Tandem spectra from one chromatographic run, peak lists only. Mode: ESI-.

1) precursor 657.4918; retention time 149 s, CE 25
Masse 85.890 Int. 11
Masse 279.233 Int. 586
Masse 280.237 Int. 34
Masse 301.207 Int. 18
Masse 301.239 Int. 24
Masse 657.494 Int. 1000

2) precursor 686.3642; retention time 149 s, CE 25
Masse 99.925 Int. 608
Masse 115.920 Int. 227
Masse 116.928 Int. 156
Masse 135.933 Int. 48
Masse 226.934 Int. 65
Masse 226.955 Int. 135
Masse 236.014 Int. 60
Masse 243.072 Int. 55
Masse 301.225 Int. 145
Masse 349.126 Int. 103
Masse 366.131 Int. 102
Masse 384.140 Int. 859
Masse 398.119 Int. 166
Masse 399.129 Int. 149
Masse 417.135 Int. 355
Masse 466.297 Int. 79
Masse 686.366 Int. 1000

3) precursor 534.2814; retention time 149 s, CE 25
Masse 141.143 Int. 26
Masse 182.869 Int. 25
Masse 196.037 Int. 128
Masse 269.215 Int. 39
Masse 269.248 Int. 1000
Masse 466.294 Int. 994

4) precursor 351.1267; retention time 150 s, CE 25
Masse 88.039 Int. 52
Masse 99.925 Int. 290
Masse 100.932 Int. 20
Masse 115.920 Int. 148
Masse 116.927 Int. 337
Masse 183.871 Int. 13
Masse 301.202 Int. 14
Masse 301.238 Int. 29
Masse 307.136 Int. 23
Masse 339.126 Int. 25
Masse 347.096 Int. 28
Masse 351.127 Int. 1000

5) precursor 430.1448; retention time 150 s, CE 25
Masse 99.925 Int. 1000
Masse 110.949 Int. 209
Masse 115.920 Int. 397
Masse 116.928 Int. 407
Masse 301.213 Int. 486
Masse 368.145 Int. 229
Masse 384.141 Int. 314

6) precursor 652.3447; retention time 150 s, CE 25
Masse 85.016 Int. 110
Masse 99.925 Int. 365
Masse 115.920 Int. 219
Masse 116.927 Int. 244
Masse 154.958 Int. 107
Masse 192.957 Int. 103
Masse 238.822 Int. 102
Masse 351.127 Int. 1000
Masse 401.139 Int. 487
Masse 549.577 Int. 121

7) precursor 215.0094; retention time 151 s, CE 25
Masse 215.009 Int. 1000
Masse 215.059 Int. 9
Masse 215.128 Int. 11

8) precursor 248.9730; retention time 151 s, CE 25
Masse 112.985 Int. 40
Masse 180.912 Int. 6
Masse 248.973 Int. 1000

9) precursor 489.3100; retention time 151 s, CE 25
Masse 100.924 Int. 26
Masse 115.920 Int. 38
Masse 180.901 Int. 28
Masse 197.222 Int. 34
Masse 241.095 Int. 46
Masse 243.114 Int. 239
Masse 281.248 Int. 94
Masse 283.110 Int. 247
Masse 295.264 Int. 57
Masse 301.218 Int. 31
Masse 342.245 Int. 145
Masse 367.054 Int. 29
Masse 489.313 Int. 1000

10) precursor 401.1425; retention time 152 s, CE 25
Masse 99.925 Int. 1000
Masse 100.933 Int. 107
Masse 115.920 Int. 597
Masse 116.928 Int. 518
Masse 225.993 Int. 23
Masse 233.998 Int. 24
Masse 235.005 Int. 44
Masse 252.009 Int. 32
Masse 253.017 Int. 92
Masse 266.026 Int. 57
Masse 292.040 Int. 39
Masse 293.048 Int. 35
Masse 332.072 Int. 27
Masse 357.153 Int. 21
Masse 379.102 Int. 27
Masse 383.132 Int. 94
Masse 397.112 Int. 139
Masse 401.143 Int. 851

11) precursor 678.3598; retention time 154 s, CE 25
Masse 99.925 Int. 321
Masse 100.933 Int. 23
Masse 115.920 Int. 201
Masse 116.928 Int. 229
Masse 253.018 Int. 24
Masse 288.059 Int. 18
Masse 293.047 Int. 28
Masse 301.227 Int. 32
Masse 308.073 Int. 39
Masse 359.135 Int. 21
Masse 373.112 Int. 36
Masse 377.097 Int. 26
Masse 377.143 Int. 1000
Masse 383.133 Int. 44
Masse 391.121 Int. 57
Masse 397.111 Int. 66
Masse 401.143 Int. 581
Masse 415.123 Int. 57

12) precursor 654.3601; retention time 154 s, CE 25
Masse 99.925 Int. 97
Masse 114.116 Int. 10
Masse 115.920 Int. 74
Masse 116.927 Int. 113
Masse 158.975 Int. 23
Masse 301.212 Int. 22
Masse 308.072 Int. 29
Masse 333.153 Int. 13
Masse 359.132 Int. 23
Masse 373.110 Int. 31
Masse 377.143 Int. 1000
Masse 387.088 Int. 13
Masse 391.122 Int. 58
Masse 608.232 Int. 12

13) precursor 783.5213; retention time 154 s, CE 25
Masse 83.023 Int. 25
Masse 125.970 Int. 26
Masse 174.958 Int. 25
Masse 279.233 Int. 1000
Masse 280.236 Int. 58
Masse 715.533 Int. 394

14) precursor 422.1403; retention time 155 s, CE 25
Masse 99.925 Int. 962
Masse 100.933 Int. 93
Masse 115.920 Int. 1000
Masse 116.927 Int. 205
Masse 120.896 Int. 103
Masse 144.922 Int. 326
Masse 168.052 Int. 36
Masse 301.229 Int. 78
Masse 377.142 Int. 751
Masse 391.123 Int. 39

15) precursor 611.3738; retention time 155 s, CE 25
Masse 99.925 Int. 43
Masse 100.933 Int. 84
Masse 110.948 Int. 36
Masse 115.920 Int. 1000
Masse 158.975 Int. 962
Masse 230.071 Int. 67
Masse 301.229 Int. 41
Masse 407.176 Int. 40

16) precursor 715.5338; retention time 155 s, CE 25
Masse 279.233 Int. 1000
Masse 279.261 Int. 14
Masse 280.236 Int. 48
Masse 301.227 Int. 23
Masse 715.534 Int. 192

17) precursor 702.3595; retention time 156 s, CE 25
Masse 99.925 Int. 424
Masse 112.985 Int. 201
Masse 115.920 Int. 242
Masse 116.928 Int. 207
Masse 219.888 Int. 78
Masse 397.111 Int. 83
Masse 401.142 Int. 1000
Masse 544.723 Int. 75
Masse 612.100 Int. 69

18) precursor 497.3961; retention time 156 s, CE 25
Masse 78.070 Int. 42
Masse 170.118 Int. 1000
Masse 192.216 Int. 47
Masse 227.164 Int. 109
Masse 280.264 Int. 357
Masse 283.263 Int. 63
Masse 301.238 Int. 59
Masse 327.969 Int. 50
Masse 354.724 Int. 45
Masse 432.235 Int. 44
Masse 479.280 Int. 58
Masse 493.093 Int. 43

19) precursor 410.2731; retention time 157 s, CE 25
Masse 133.057 Int. 13
Masse 148.043 Int. 322
Masse 174.928 Int. 13
Masse 301.222 Int. 26
Masse 304.267 Int. 21
Masse 318.281 Int. 54
Masse 362.271 Int. 139
Masse 366.287 Int. 16
Masse 410.277 Int. 1000

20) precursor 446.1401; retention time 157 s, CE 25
Masse 99.925 Int. 1000
Masse 115.919 Int. 602
Masse 119.971 Int. 177
Masse 144.923 Int. 228
Masse 286.731 Int. 196
Masse 301.210 Int. 514
Masse 378.144 Int. 672
Masse 378.301 Int. 962
Masse 401.142 Int. 355
Masse 402.163 Int. 285
Masse 410.085 Int. 222

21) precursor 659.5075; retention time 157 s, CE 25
Masse 90.977 Int. 29
Masse 115.920 Int. 30
Masse 117.035 Int. 173
Masse 169.936 Int. 28
Masse 259.809 Int. 28
Masse 279.232 Int. 820
Masse 301.206 Int. 57
Masse 301.241 Int. 42
Masse 435.790 Int. 28
Masse 572.228 Int. 28
Masse 659.508 Int. 1000

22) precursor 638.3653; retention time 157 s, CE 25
Masse 84.908 Int. 15
Masse 99.925 Int. 215
Masse 110.944 Int. 15
Masse 115.920 Int. 50
Masse 116.927 Int. 44
Masse 277.217 Int. 146
Masse 301.222 Int. 37
Masse 342.129 Int. 52
Masse 360.139 Int. 883
Masse 360.191 Int. 28
Masse 361.146 Int. 28
Masse 374.117 Int. 26
Masse 375.128 Int. 42
Masse 393.137 Int. 214
Masse 638.365 Int. 1000

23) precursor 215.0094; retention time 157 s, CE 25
Masse 214.960 Int. 8
Masse 215.009 Int. 1000
Masse 215.048 Int. 6
Masse 215.057 Int. 5
Masse 215.128 Int. 11

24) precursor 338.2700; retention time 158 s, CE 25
Masse 294.280 Int. 29
Masse 338.270 Int. 1000

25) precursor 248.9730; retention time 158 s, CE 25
Masse 112.985 Int. 49
Masse 180.912 Int. 7
Masse 248.973 Int. 1000

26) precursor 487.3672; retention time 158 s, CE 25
Masse 133.910 Int. 406
Masse 227.234 Int. 1000
Masse 298.290 Int. 373
Masse 301.218 Int. 563
Masse 311.752 Int. 356
Masse 413.150 Int. 346

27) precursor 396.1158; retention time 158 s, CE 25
Masse 99.925 Int. 475
Masse 115.919 Int. 136
Masse 118.899 Int. 1000
Masse 227.026 Int. 154
Masse 227.050 Int. 176
Masse 279.269 Int. 76
Masse 301.229 Int. 160
Masse 328.275 Int. 118
Masse 331.700 Int. 78
Masse 352.170 Int. 94
Masse 360.140 Int. 344
Masse 396.116 Int. 873

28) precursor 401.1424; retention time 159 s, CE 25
Masse 99.925 Int. 1000
Masse 100.932 Int. 71
Masse 115.920 Int. 604
Masse 116.927 Int. 514
Masse 164.071 Int. 92
Masse 165.074 Int. 31
Masse 171.947 Int. 30
Masse 233.998 Int. 26
Masse 235.006 Int. 49
Masse 253.018 Int. 100
Masse 266.027 Int. 34
Masse 292.042 Int. 28
Masse 301.222 Int. 36
Masse 361.202 Int. 23
Masse 383.133 Int. 84
Masse 392.816 Int. 27
Masse 397.112 Int. 100
Masse 401.143 Int. 848

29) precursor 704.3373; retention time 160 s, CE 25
Masse 89.035 Int. 15
Masse 112.985 Int. 1000
Masse 180.972 Int. 74
Masse 234.194 Int. 15
Masse 283.265 Int. 23
Masse 301.229 Int. 37
Masse 325.299 Int. 14
Masse 378.147 Int. 13
Masse 388.123 Int. 15
Masse 410.005 Int. 14
Masse 508.345 Int. 20
Masse 538.584 Int. 13
Masse 662.580 Int. 18

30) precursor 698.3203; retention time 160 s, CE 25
Masse 118.084 Int. 18
Masse 146.960 Int. 209
Masse 174.955 Int. 1000
Masse 301.215 Int. 44
Masse 541.982 Int. 17
Masse 564.010 Int. 17
Masse 634.955 Int. 20

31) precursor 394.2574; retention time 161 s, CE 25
Masse 88.039 Int. 170
Masse 115.920 Int. 21
Masse 201.149 Int. 15
Masse 207.791 Int. 15
Masse 301.213 Int. 31
Masse 326.270 Int. 1000
Masse 364.132 Int. 21
Masse 376.127 Int. 21
Masse 394.255 Int. 98

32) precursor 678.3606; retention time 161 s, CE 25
Masse 94.073 Int. 84
Masse 99.925 Int. 401
Masse 110.023 Int. 73
Masse 110.951 Int. 93
Masse 115.919 Int. 257
Masse 116.927 Int. 284
Masse 136.931 Int. 75
Masse 229.828 Int. 90
Masse 377.143 Int. 1000
Masse 401.144 Int. 553
Masse 540.533 Int. 80

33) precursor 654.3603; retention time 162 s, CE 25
Masse 99.925 Int. 137
Masse 100.932 Int. 13
Masse 115.920 Int. 85
Masse 116.928 Int. 132
Masse 131.034 Int. 12
Masse 227.827 Int. 18
Masse 266.027 Int. 17
Masse 359.131 Int. 22
Masse 373.112 Int. 19
Masse 377.143 Int. 1000
Masse 391.122 Int. 74

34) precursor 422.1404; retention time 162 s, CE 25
Masse 99.925 Int. 751
Masse 115.920 Int. 1000
Masse 116.928 Int. 150
Masse 144.923 Int. 270
Masse 178.852 Int. 74
Masse 227.778 Int. 85
Masse 227.799 Int. 160
Masse 301.219 Int. 138
Masse 368.781 Int. 80
Masse 377.142 Int. 737

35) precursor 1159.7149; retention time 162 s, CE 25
Masse 112.985 Int. 1000
Masse 226.808 Int. 29
Masse 226.834 Int. 22
Masse 240.848 Int. 13
Masse 283.265 Int. 71
Masse 301.222 Int. 31
Masse 391.187 Int. 13
Masse 508.341 Int. 208
Masse 568.363 Int. 17
Masse 576.327 Int. 16
Masse 1104.768 Int. 13

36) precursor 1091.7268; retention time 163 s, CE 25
Masse 127.082 Int. 11
Masse 224.069 Int. 28
Masse 283.264 Int. 356
Masse 508.341 Int. 1000
Masse 568.362 Int. 76

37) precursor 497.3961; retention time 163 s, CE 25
Masse 101.963 Int. 59
Masse 112.054 Int. 55
Masse 125.073 Int. 54
Masse 132.854 Int. 55
Masse 168.054 Int. 70
Masse 170.118 Int. 1000
Masse 280.264 Int. 371

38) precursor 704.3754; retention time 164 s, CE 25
Masse 99.925 Int. 266
Masse 112.985 Int. 1000
Masse 115.920 Int. 220
Masse 116.928 Int. 147
Masse 180.972 Int. 100
Masse 276.958 Int. 23
Masse 301.239 Int. 35
Masse 314.157 Int. 22
Masse 359.131 Int. 33
Masse 373.114 Int. 38
Masse 377.143 Int. 707
Masse 388.751 Int. 21
Masse 391.122 Int. 49
Masse 409.148 Int. 24
Masse 423.130 Int. 31
Masse 427.158 Int. 403
Masse 508.338 Int. 25
Masse 523.434 Int. 26

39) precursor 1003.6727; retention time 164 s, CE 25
Masse 157.201 Int. 19
Masse 198.016 Int. 14
Masse 214.047 Int. 24
Masse 229.248 Int. 15
Masse 281.248 Int. 16
Masse 282.252 Int. 16
Masse 283.227 Int. 27
Masse 283.264 Int. 1000
Masse 283.300 Int. 17
Masse 297.312 Int. 13
Masse 301.227 Int. 22
Masse 480.309 Int. 739
Masse 806.346 Int. 15

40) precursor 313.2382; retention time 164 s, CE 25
Masse 75.008 Int. 983
Masse 144.903 Int. 62
Masse 238.917 Int. 72
Masse 242.050 Int. 52
Masse 248.823 Int. 56
Masse 255.234 Int. 281
Masse 269.210 Int. 175
Masse 295.228 Int. 62
Masse 301.214 Int. 124
Masse 313.236 Int. 1000

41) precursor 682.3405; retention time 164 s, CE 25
Masse 100.933 Int. 61
Masse 115.920 Int. 776
Masse 130.983 Int. 128
Masse 158.975 Int. 1000
Masse 174.812 Int. 47
Masse 224.762 Int. 40
Masse 228.133 Int. 43
Masse 239.943 Int. 43
Masse 424.141 Int. 48
Masse 524.904 Int. 51

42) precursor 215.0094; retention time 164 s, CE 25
Masse 214.961 Int. 7
Masse 214.970 Int. 5
Masse 215.009 Int. 1000
Masse 215.048 Int. 6
Masse 215.059 Int. 7
Masse 215.128 Int. 10

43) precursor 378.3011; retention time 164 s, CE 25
Masse 99.925 Int. 141
Masse 100.925 Int. 24
Masse 110.937 Int. 6
Masse 114.091 Int. 6
Masse 115.920 Int. 20
Masse 116.071 Int. 449
Masse 116.919 Int. 12
Masse 116.928 Int. 19
Masse 117.928 Int. 14
Masse 228.114 Int. 10
Masse 267.891 Int. 5
Masse 301.237 Int. 6
Masse 334.311 Int. 42
Masse 378.301 Int. 1000

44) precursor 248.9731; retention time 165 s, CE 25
Masse 248.911 Int. 7
Masse 248.973 Int. 1000
Masse 249.033 Int. 8
Masse 249.150 Int. 6
Masse 249.184 Int. 6

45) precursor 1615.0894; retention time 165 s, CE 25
Masse 127.082 Int. 13
Masse 224.068 Int. 20
Masse 226.639 Int. 12
Masse 283.228 Int. 11
Masse 283.264 Int. 329
Masse 301.220 Int. 14
Masse 508.341 Int. 1000
Masse 568.363 Int. 117

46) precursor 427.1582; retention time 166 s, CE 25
Masse 99.925 Int. 914
Masse 100.933 Int. 166
Masse 115.920 Int. 1000
Masse 116.928 Int. 403
Masse 142.943 Int. 49
Masse 147.044 Int. 24
Masse 164.071 Int. 132
Masse 165.074 Int. 76
Masse 198.971 Int. 23
Masse 220.991 Int. 34
Masse 237.994 Int. 22
Masse 239.001 Int. 66
Masse 252.009 Int. 25
Masse 279.032 Int. 18
Masse 318.058 Int. 27
Masse 409.148 Int. 107
Masse 423.129 Int. 110
Masse 427.158 Int. 748

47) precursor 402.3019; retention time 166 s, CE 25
Masse 88.039 Int. 278
Masse 116.071 Int. 302
Masse 202.787 Int. 24
Masse 301.226 Int. 89
Masse 301.746 Int. 27
Masse 402.302 Int. 1000

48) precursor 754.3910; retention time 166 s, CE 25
Masse 99.925 Int. 456
Masse 100.933 Int. 45
Masse 115.920 Int. 467
Masse 116.928 Int. 189
Masse 142.943 Int. 16
Masse 220.991 Int. 24
Masse 239.002 Int. 45
Masse 252.009 Int. 26
Masse 278.025 Int. 18
Masse 292.041 Int. 15
Masse 301.215 Int. 25
Masse 318.055 Int. 14
Masse 340.080 Int. 14
Masse 409.148 Int. 104
Masse 423.127 Int. 100
Masse 427.158 Int. 1000
Masse 441.138 Int. 32
Masse 754.392 Int. 15

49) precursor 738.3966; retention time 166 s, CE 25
Masse 82.044 Int. 48
Masse 99.925 Int. 1000
Masse 115.920 Int. 498
Masse 116.928 Int. 307
Masse 215.010 Int. 285
Masse 221.999 Int. 62
Masse 278.204 Int. 50
Masse 301.229 Int. 90
Masse 374.135 Int. 173
Masse 375.143 Int. 141
Masse 392.147 Int. 103
Masse 406.125 Int. 120
Masse 407.133 Int. 68
Masse 410.155 Int. 930
Masse 411.165 Int. 192
Masse 424.136 Int. 255
Masse 425.143 Int. 139
Masse 738.396 Int. 806

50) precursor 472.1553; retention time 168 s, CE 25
Masse 99.925 Int. 827
Masse 100.932 Int. 79
Masse 115.920 Int. 1000
Masse 116.927 Int. 131
Masse 144.923 Int. 268
Masse 168.065 Int. 44
Masse 226.873 Int. 107
Masse 301.229 Int. 79
Masse 423.130 Int. 39
Masse 426.306 Int. 45
Masse 427.158 Int. 340
Masse 428.173 Int. 101

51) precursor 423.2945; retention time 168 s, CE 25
Masse 110.948 Int. 9
Masse 130.086 Int. 16
Masse 254.778 Int. 9
Masse 255.232 Int. 14
Masse 301.217 Int. 15
Masse 423.294 Int. 1000

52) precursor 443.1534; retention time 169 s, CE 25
Masse 96.962 Int. 60
Masse 99.925 Int. 587
Masse 100.890 Int. 59
Masse 110.951 Int. 81
Masse 113.023 Int. 83
Masse 115.920 Int. 1000
Masse 116.927 Int. 551
Masse 135.089 Int. 54
Masse 172.800 Int. 59
Masse 198.238 Int. 50
Masse 229.101 Int. 66
Masse 301.229 Int. 92
Masse 327.335 Int. 65
Masse 375.144 Int. 163
Masse 407.130 Int. 105
Masse 411.162 Int. 257
Masse 425.146 Int. 139

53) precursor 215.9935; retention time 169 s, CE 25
Masse 144.008 Int. 17
Masse 215.993 Int. 1000

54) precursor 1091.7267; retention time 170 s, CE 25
Masse 224.069 Int. 28
Masse 242.079 Int. 11
Masse 283.264 Int. 360
Masse 508.341 Int. 1000
Masse 568.363 Int. 79

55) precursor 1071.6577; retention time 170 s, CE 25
Masse 114.929 Int. 11
Masse 120.075 Int. 12
Masse 168.057 Int. 12
Masse 196.038 Int. 25
Masse 283.228 Int. 15
Masse 283.264 Int. 401
Masse 343.306 Int. 12
Masse 480.227 Int. 22
Masse 480.310 Int. 1000
Masse 548.297 Int. 148

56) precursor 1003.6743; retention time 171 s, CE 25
Masse 120.074 Int. 11
Masse 196.037 Int. 58
Masse 214.048 Int. 15
Masse 283.264 Int. 715
Masse 480.309 Int. 1000

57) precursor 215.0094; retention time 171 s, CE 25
Masse 214.961 Int. 8
Masse 214.970 Int. 6
Masse 215.009 Int. 1000
Masse 215.048 Int. 6
Masse 215.059 Int. 6
Masse 215.072 Int. 5
Masse 215.127 Int. 9

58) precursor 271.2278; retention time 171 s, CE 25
Masse 225.222 Int. 104
Masse 271.228 Int. 1000

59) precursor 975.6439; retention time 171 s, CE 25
Masse 165.798 Int. 21
Masse 196.037 Int. 73
Masse 255.232 Int. 74
Masse 283.264 Int. 772
Masse 301.233 Int. 34
Masse 393.802 Int. 28
Masse 452.277 Int. 121
Masse 480.229 Int. 22
Masse 480.309 Int. 1000
Masse 494.327 Int. 26
Masse 767.413 Int. 23

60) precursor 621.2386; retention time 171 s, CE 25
Masse 96.959 Int. 22
Masse 227.185 Int. 41
Masse 234.934 Int. 26
Masse 252.946 Int. 29
Masse 262.967 Int. 24
Masse 280.977 Int. 86
Masse 301.221 Int. 33
Masse 308.934 Int. 25
Masse 308.971 Int. 200
Masse 457.205 Int. 46
Masse 473.199 Int. 120
Masse 499.216 Int. 197
Masse 501.198 Int. 94
Masse 529.227 Int. 1000
Masse 532.217 Int. 19
Masse 534.192 Int. 27
Masse 575.233 Int. 56
Masse 593.244 Int. 49

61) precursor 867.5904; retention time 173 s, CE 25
Masse 110.051 Int. 17
Masse 141.823 Int. 18
Masse 164.857 Int. 20
Masse 196.037 Int. 57
Masse 277.126 Int. 15
Masse 283.228 Int. 29
Masse 283.264 Int. 790
Masse 283.291 Int. 18
Masse 329.809 Int. 17
Masse 348.099 Int. 19
Masse 480.228 Int. 21
Masse 480.309 Int. 1000
Masse 480.389 Int. 18
Masse 578.853 Int. 19
Masse 733.039 Int. 18

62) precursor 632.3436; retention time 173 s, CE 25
Masse 144.910 Int. 78
Masse 196.038 Int. 155
Masse 275.742 Int. 79
Masse 276.168 Int. 89
Masse 276.211 Int. 69
Masse 283.264 Int. 1000
Masse 300.944 Int. 79
Masse 301.237 Int. 346
Masse 303.231 Int. 159
Masse 325.995 Int. 357
Masse 413.223 Int. 208
Masse 480.309 Int. 827
Masse 564.262 Int. 858

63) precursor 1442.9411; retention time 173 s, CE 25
Masse 120.075 Int. 13
Masse 168.052 Int. 13
Masse 196.037 Int. 29
Masse 283.228 Int. 13
Masse 283.264 Int. 385
Masse 301.213 Int. 10
Masse 480.309 Int. 1000
Masse 545.055 Int. 12
Masse 572.990 Int. 11
Masse 1308.678 Int. 11

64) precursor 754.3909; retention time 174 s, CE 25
Masse 99.925 Int. 463
Masse 100.933 Int. 41
Masse 115.920 Int. 502
Masse 116.928 Int. 206
Masse 142.943 Int. 17
Masse 220.991 Int. 26
Masse 237.995 Int. 17
Masse 239.002 Int. 45
Masse 252.009 Int. 26
Masse 278.025 Int. 18
Masse 301.224 Int. 24
Masse 318.056 Int. 16
Masse 383.169 Int. 16
Masse 405.118 Int. 19
Masse 409.148 Int. 103
Masse 423.127 Int. 104
Masse 427.158 Int. 1000
Masse 441.137 Int. 26

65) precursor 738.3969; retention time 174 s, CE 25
Masse 99.925 Int. 1000
Masse 100.932 Int. 52
Masse 115.920 Int. 441
Masse 116.928 Int. 269
Masse 215.009 Int. 96
Masse 221.998 Int. 46
Masse 227.226 Int. 63
Masse 301.226 Int. 47
Masse 374.133 Int. 208
Masse 375.142 Int. 133
Masse 392.144 Int. 93
Masse 406.123 Int. 143
Masse 407.133 Int. 63
Masse 410.156 Int. 956
Masse 411.162 Int. 171
Masse 424.134 Int. 260
Masse 425.144 Int. 92
Masse 738.395 Int. 799

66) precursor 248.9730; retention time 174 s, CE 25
Masse 248.973 Int. 1000
Masse 249.035 Int. 9
Masse 249.186 Int. 7

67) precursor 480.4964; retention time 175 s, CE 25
Masse 140.011 Int. 12
Masse 196.038 Int. 91
Masse 214.048 Int. 18
Masse 283.264 Int. 1000

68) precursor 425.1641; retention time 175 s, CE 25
Masse 97.930 Int. 957
Masse 98.938 Int. 98
Masse 113.925 Int. 1000
Masse 114.933 Int. 367
Masse 194.997 Int. 50
Masse 237.008 Int. 73
Masse 301.232 Int. 74
Masse 371.135 Int. 44
Masse 407.152 Int. 126
Masse 421.132 Int. 112
Masse 425.164 Int. 852

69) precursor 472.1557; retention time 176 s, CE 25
Masse 98.011 Int. 83
Masse 99.925 Int. 846
Masse 100.933 Int. 83
Masse 115.920 Int. 1000
Masse 144.922 Int. 260
Masse 178.847 Int. 83
Masse 281.222 Int. 81
Masse 284.253 Int. 76
Masse 301.209 Int. 163
Masse 427.159 Int. 343

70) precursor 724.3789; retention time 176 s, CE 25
Masse 91.087 Int. 19
Masse 110.940 Int. 17
Masse 191.959 Int. 17
Masse 196.038 Int. 76
Masse 216.956 Int. 19
Masse 283.264 Int. 799
Masse 480.192 Int. 22
Masse 480.253 Int. 17
Masse 480.310 Int. 1000
Masse 480.389 Int. 30

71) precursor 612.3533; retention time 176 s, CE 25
Masse 152.995 Int. 81
Masse 196.038 Int. 78
Masse 238.048 Int. 12
Masse 268.059 Int. 119
Masse 283.265 Int. 668
Masse 327.233 Int. 122
Masse 419.258 Int. 10
Masse 437.267 Int. 21
Masse 480.310 Int. 1000
Masse 522.321 Int. 95
Masse 552.313 Int. 112
Masse 566.268 Int. 31
Masse 594.346 Int. 14
Masse 612.352 Int. 785

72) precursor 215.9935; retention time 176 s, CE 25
Masse 144.008 Int. 22
Masse 215.993 Int. 1000

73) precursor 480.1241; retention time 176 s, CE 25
Masse 140.011 Int. 11
Masse 196.037 Int. 103
Masse 214.048 Int. 20
Masse 283.264 Int. 1000

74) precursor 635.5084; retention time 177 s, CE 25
Masse 75.109 Int. 7
Masse 158.874 Int. 10
Masse 226.792 Int. 15
Masse 226.813 Int. 13
Masse 226.840 Int. 7
Masse 255.233 Int. 437
Masse 256.235 Int. 25
Masse 281.248 Int. 12
Masse 301.237 Int. 10
Masse 379.266 Int. 14
Masse 432.339 Int. 8
Masse 595.995 Int. 7
Masse 635.508 Int. 1000

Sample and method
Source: Mus musculus
MS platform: Thermo Q Exactive Plus Orbitrap
This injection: material: liver; treatment: 24 h fasting, no NAC; genotype: wild type; method: negative mode, reversed phase C18; chromatography: Reversed phase; ACQUITY UPLC CSH C18 (100 x 2.1mm,1.7um)
Title: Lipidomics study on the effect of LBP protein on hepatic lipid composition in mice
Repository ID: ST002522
